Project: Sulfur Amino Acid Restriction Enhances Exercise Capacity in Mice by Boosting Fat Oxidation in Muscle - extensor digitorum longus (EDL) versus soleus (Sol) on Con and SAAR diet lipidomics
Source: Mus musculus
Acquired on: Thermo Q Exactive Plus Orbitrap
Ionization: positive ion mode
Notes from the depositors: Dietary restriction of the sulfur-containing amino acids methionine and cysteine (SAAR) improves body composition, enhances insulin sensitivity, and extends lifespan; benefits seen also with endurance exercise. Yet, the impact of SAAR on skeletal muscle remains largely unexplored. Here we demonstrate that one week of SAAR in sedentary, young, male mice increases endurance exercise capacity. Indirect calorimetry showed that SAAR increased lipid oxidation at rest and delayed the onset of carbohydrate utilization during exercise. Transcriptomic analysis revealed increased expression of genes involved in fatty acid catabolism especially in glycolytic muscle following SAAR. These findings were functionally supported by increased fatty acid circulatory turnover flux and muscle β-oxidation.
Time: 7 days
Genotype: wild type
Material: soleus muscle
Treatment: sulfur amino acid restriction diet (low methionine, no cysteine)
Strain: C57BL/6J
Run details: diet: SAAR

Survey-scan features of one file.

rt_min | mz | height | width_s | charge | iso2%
12.08 | 272.185 | 7.3e4 | 144 | - | -
12.08 | 349.161 | 7.0e4 | 7 | - | -
12.08 | 297.242 | 6.7e4 | 8 | - | -
12.08 | 355.172 | 6.7e4 | 8 | - | -
12.08 | 619.918 | 6.7e4 | 20 | - | -
12.10 | 386.272 | 1.6e5 | 10 | - | -
12.10 | 499.093 | 1.5e5 | 8 | - | -
12.10 | 465.466 | 1.4e5 | 10 | - | -
12.10 | 560.394 | 1.3e5 | 13 | - | -
12.10 | 898.785 | 1.2e5 | 76 | - | -
12.10 | 316.284 | 1.1e5 | 62 | - | -
12.10 | 501.090 | 1.1e5 | 7 | - | -
12.10 | 385.245 | 1.0e5 | 6 | - | -
12.10 | 697.645 | 9.2e4 | 17 | - | -
12.10 | 551.240 | 9.1e4 | 17 | - | -
12.10 | 355.320 | 8.7e4 | 23 | - | -
12.10 | 344.315 | 8.6e4 | 37 | - | -
12.10 | 418.279 | 7.8e4 | 84 | - | -
12.10 | 428.373 | 7.1e4 | 17 | - | -
12.10 | 442.425 | 6.8e4 | 25 | - | -
12.13 | 791.706 | 2.4e5 | 31 | 1 | -
12.13 | 875.788 | 1.4e5 | 105 | - | -
12.13 | 743.676 | 8.6e4 | 37 | - | -
12.13 | 875.763 | 7.5e4 | 91 | - | -
12.13 | 339.325 | 6.9e4 | 25 | - | -
12.15 | 702.211 | 7.9e4 | 116 | - | -
12.15 | 326.341 | 6.9e4 | 16 | - | -
12.17 | 834.730 | 8.3e4 | 51 | - | -
12.17 | 830.770 | 7.1e4 | 48 | - | -
12.20 | 623.385 | 2.4e5 | 10 | 1 | -
12.20 | 660.609 | 1.6e5 | 6 | - | -
12.20 | 695.678 | 1.5e5 | 8 | 1 | -
12.20 | 466.461 | 7.2e4 | 8 | - | -
12.20 | 676.303 | 6.8e4 | 6 | - | -
12.22 | 716.228 | 4.4e5 | 8 | 1 | 32
12.22 | 710.712 | 3.3e5 | 11 | 1 | -
12.22 | 736.728 | 3.1e5 | 10 | 1 | -
12.22 | 733.691 | 1.3e5 | 14 | 1 | -
12.22 | 449.435 | 1.2e5 | 11 | - | -
12.22 | 359.351 | 1.1e5 | 8 | - | -
12.22 | 719.677 | 7.4e4 | 7 | - | -
12.24 | 738.745 | 2.5e5 | 10 | 1 | -
12.24 | 756.745 | 7.1e4 | 11 | - | -
12.27 | 488.394 | 5.6e5 | 10 | 1 | -
12.27 | 327.252 | 1.6e5 | 10 | - | -
12.27 | 767.676 | 1.0e5 | 18 | - | -
12.27 | 547.508 | 8.8e4 | 20 | - | -
12.27 | 353.304 | 8.5e4 | 7 | - | -
12.27 | 570.472 | 8.5e4 | 11 | - | -
12.27 | 458.383 | 7.7e4 | 8 | - | -
12.27 | 764.543 | 7.5e4 | 6 | - | -
12.27 | 558.472 | 7.2e4 | 9 | - | -
12.29 | 716.665 | 2.5e5 | 11 | 1 | -
12.31 | 739.645 | 4.6e5 | 11 | 1 | -
12.31 | 753.661 | 3.2e5 | 11 | 1 | -
12.31 | 802.703 | 2.1e5 | 11 | 1 | -
12.31 | 533.884 | 1.2e5 | 74 | - | -
12.31 | 678.506 | 1.2e5 | 9 | - | -
12.31 | 523.299 | 1.1e5 | 14 | 1 | -
12.31 | 903.819 | 8.7e4 | 126 | - | -
12.31 | 830.733 | 8.4e4 | 9 | 1 | -
12.34 | 674.619 | 5.5e5 | 11 | 1 | 13
12.34 | 414.411 | 2.4e5 | 10 | 1 | -
12.34 | 593.942 | 1.9e5 | 94 | - | -
12.34 | 518.420 | 1.3e5 | 31 | 1 | -
12.34 | 788.687 | 1.3e5 | 9 | 1 | -
12.34 | 657.994 | 9.2e4 | 241 | - | -
12.34 | 650.004 | 8.7e4 | 122 | - | -
12.34 | 610.576 | 7.9e4 | 51 | - | -
12.34 | 674.287 | 7.2e4 | 6 | - | -
12.34 | 589.947 | 6.7e4 | 57 | - | -
12.36 | 441.372 | 3.2e5 | 95 | 1 | -
12.36 | 477.466 | 3.2e5 | 13 | 1 | -
12.36 | 595.941 | 2.1e5 | 62 | - | -
12.36 | 670.241 | 1.8e5 | 9 | 1 | -
12.36 | 876.801 | 1.4e5 | 108 | - | -
12.36 | 453.477 | 1.2e5 | 10 | - | -
12.36 | 772.692 | 1.2e5 | 54 | 1 | -
12.36 | 465.477 | 9.8e4 | 6 | - | -
12.36 | 439.461 | 8.9e4 | 7 | - | -
12.36 | 393.336 | 8.9e4 | 10 | - | -
12.36 | 358.310 | 7.0e4 | 9 | - | -
12.36 | 728.521 | 6.7e4 | 14 | - | -
12.38 | 420.318 | 2.4e5 | 53 | - | -
12.38 | 902.816 | 1.3e5 | 71 | - | -
12.38 | 848.769 | 1.3e5 | 87 | - | -
12.38 | 506.420 | 1.3e5 | 53 | 1 | -
12.38 | 526.519 | 1.1e5 | 10 | - | -
12.38 | 608.597 | 8.4e4 | 20 | - | -
12.38 | 850.786 | 7.6e4 | 99 | 1 | -
12.38 | 564.571 | 7.3e4 | 9 | - | -
12.38 | 554.550 | 7.2e4 | 7 | - | -
12.41 | 463.377 | 1.8e5 | 9 | - | -
12.41 | 509.492 | 1.7e5 | 10 | - | -
12.41 | 531.474 | 1.7e5 | 10 | - | -
12.41 | 498.451 | 1.4e5 | 13 | - | -
12.41 | 872.769 | 1.3e5 | 107 | 1 | -
12.43 | 352.357 | 1.2e5 | 9 | - | -
12.43 | 314.305 | 8.0e4 | 9 | - | -
12.43 | 451.450 | 7.9e4 | 11 | - | -
12.43 | 579.534 | 6.7e4 | 16 | - | -
12.46 | 487.462 | 4.6e5 | 9 | 1 | -
12.46 | 489.477 | 3.8e5 | 10 | 1 | 27
12.46 | 410.339 | 2.6e5 | 9 | 1 | -
12.46 | 636.629 | 2.2e5 | 14 | - | -
12.46 | 549.524 | 2.1e5 | 16 | 1 | -
12.46 | 433.415 | 1.8e5 | 9 | - | -
12.46 | 552.571 | 1.8e5 | 10 | 1 | -
12.46 | 501.464 | 1.5e5 | 11 | - | -
12.46 | 578.587 | 1.4e5 | 10 | 1 | -
12.46 | 524.540 | 1.2e5 | 10 | - | -
12.46 | 650.645 | 1.0e5 | 16 | - | -
12.46 | 468.477 | 6.8e4 | 17 | - | -
12.48 | 566.587 | 2.9e5 | 10 | 1 | -
12.48 | 566.550 | 2.2e5 | 16 | 1 | -
12.48 | 441.297 | 1.2e5 | 33 | - | -
12.48 | 622.613 | 1.1e5 | 17 | 1 | -
12.48 | 383.351 | 6.8e4 | 10 | - | -
12.50 | 443.388 | 3.0e5 | 53 | - | -
12.50 | 516.477 | 7.2e4 | 41 | - | -
12.53 | 980.645 | 2.4e5 | 10 | 1 | -
12.53 | 528.477 | 1.1e5 | 40 | - | -
12.53 | 431.387 | 7.5e4 | 58 | - | -
12.53 | 445.367 | 6.7e4 | 13 | - | -
12.57 | 750.744 | 2.2e5 | 16 | 1 | -
12.57 | 737.732 | 7.3e4 | 14 | - | -
12.60 | 704.521 | 2.6e5 | 11 | 1 | -
12.60 | 480.396 | 7.6e4 | 65 | - | -
12.60 | 428.373 | 7.4e4 | 9 | - | -
12.62 | 802.537 | 1.5e5 | 10 | - | -
12.62 | 689.558 | 1.0e5 | 10 | - | -
12.65 | 682.459 | 3.0e5 | 10 | 1 | -
12.65 | 665.433 | 2.1e5 | 10 | 1 | -
12.65 | 939.595 | 1.6e5 | 9 | 1 | -
12.65 | 383.330 | 1.6e5 | 36 | - | -
12.65 | 764.537 | 1.5e5 | 11 | 1 | -
12.65 | 710.489 | 7.3e4 | 10 | - | -
12.65 | 687.415 | 6.8e4 | 9 | - | -
12.67 | 752.537 | 3.2e5 | 13 | 1 | -
12.67 | 738.521 | 1.8e5 | 11 | 1 | -
12.67 | 472.399 | 1.3e5 | 17 | - | -
12.67 | 651.639 | 1.3e5 | 10 | 1 | -
12.67 | 423.361 | 1.1e5 | 20 | - | -
12.67 | 421.328 | 1.1e5 | 11 | - | -
12.67 | 441.393 | 7.1e4 | 7 | - | -
12.69 | 647.422 | 6.3e5 | 13 | 1 | 10
12.69 | 728.665 | 3.8e5 | 14 | 1 | -
12.69 | 705.589 | 3.7e5 | 14 | 1 | -
12.69 | 700.634 | 1.9e5 | 16 | - | -
12.69 | 353.341 | 1.4e5 | 11 | - | -
12.69 | 395.388 | 1.2e5 | 41 | - | -
12.69 | 742.682 | 1.2e5 | 13 | - | -
12.69 | 779.677 | 1.0e5 | 11 | 1 | -
12.69 | 761.501 | 9.9e4 | 10 | 1 | -
12.69 | 444.391 | 9.5e4 | 46 | - | -
12.69 | 400.287 | 7.8e4 | 10 | - | -
12.69 | 736.542 | 7.1e4 | 77 | - | -
12.69 | 498.487 | 7.0e4 | 20 | - | -
12.72 | 741.661 | 2.1e5 | 13 | 1 | -
12.72 | 399.346 | 1.5e5 | 16 | - | -
12.72 | 765.661 | 1.3e5 | 13 | 1 | -
12.72 | 828.718 | 1.0e5 | 24 | 1 | -
12.72 | 506.362 | 8.9e4 | 7 | - | -
12.72 | 626.215 | 8.8e4 | 7 | - | -
12.74 | 522.597 | 4.3e5 | 10 | 1 | -
12.74 | 411.361 | 2.9e5 | 11 | 1 | -
12.74 | 719.568 | 1.3e5 | 9 | - | -
12.74 | 624.592 | 1.1e5 | 27 | - | -
12.74 | 530.493 | 1.0e5 | 48 | - | -
12.74 | 488.394 | 9.8e4 | 17 | - | -
12.74 | 412.341 | 6.7e4 | 6 | - | -
12.77 | 671.608 | 6.4e5 | 13 | 1 | 12
12.77 | 766.558 | 4.8e5 | 10 | - | -
12.77 | 698.454 | 4.5e5 | 10 | 1 | -
12.77 | 924.269 | 4.4e5 | 10 | 1 | 63
12.77 | 577.519 | 3.4e5 | 10 | 1 | -
12.77 | 681.428 | 2.9e5 | 10 | 1 | -
12.77 | 433.331 | 2.0e5 | 24 | - | -
12.77 | 749.532 | 1.6e5 | 9 | - | -
12.77 | 780.531 | 1.4e5 | 9 | - | -
12.77 | 771.513 | 1.1e5 | 10 | 1 | -
12.77 | 754.516 | 1.0e5 | 9 | - | -
12.77 | 561.560 | 9.9e4 | 9 | - | -
12.77 | 709.025 | 7.6e4 | 155 | - | -
12.77 | 726.484 | 7.4e4 | 6 | - | -
12.77 | 448.269 | 7.4e4 | 102 | - | -
12.77 | 654.602 | 7.1e4 | 33 | - | -
12.79 | 798.543 | 8.5e4 | 9 | - | -
12.81 | 374.305 | 1.4e5 | 10 | - | -
12.84 | 362.339 | 2.6e5 | 9 | - | -
12.84 | 750.558 | 1.4e5 | 65 | - | -
12.84 | 705.632 | 8.9e4 | 27 | - | -
12.86 | 928.590 | 5.2e5 | 11 | 1 | -
12.86 | 880.590 | 2.1e5 | 10 | 1 | -
12.86 | 651.534 | 1.5e5 | 10 | - | -
12.86 | 911.565 | 1.4e5 | 9 | 1 | -
12.86 | 445.403 | 1.1e5 | 65 | - | -
12.86 | 863.563 | 1.0e5 | 9 | - | -
12.86 | 603.534 | 1.0e5 | 17 | - | -
12.86 | 371.334 | 8.8e4 | 16 | - | -
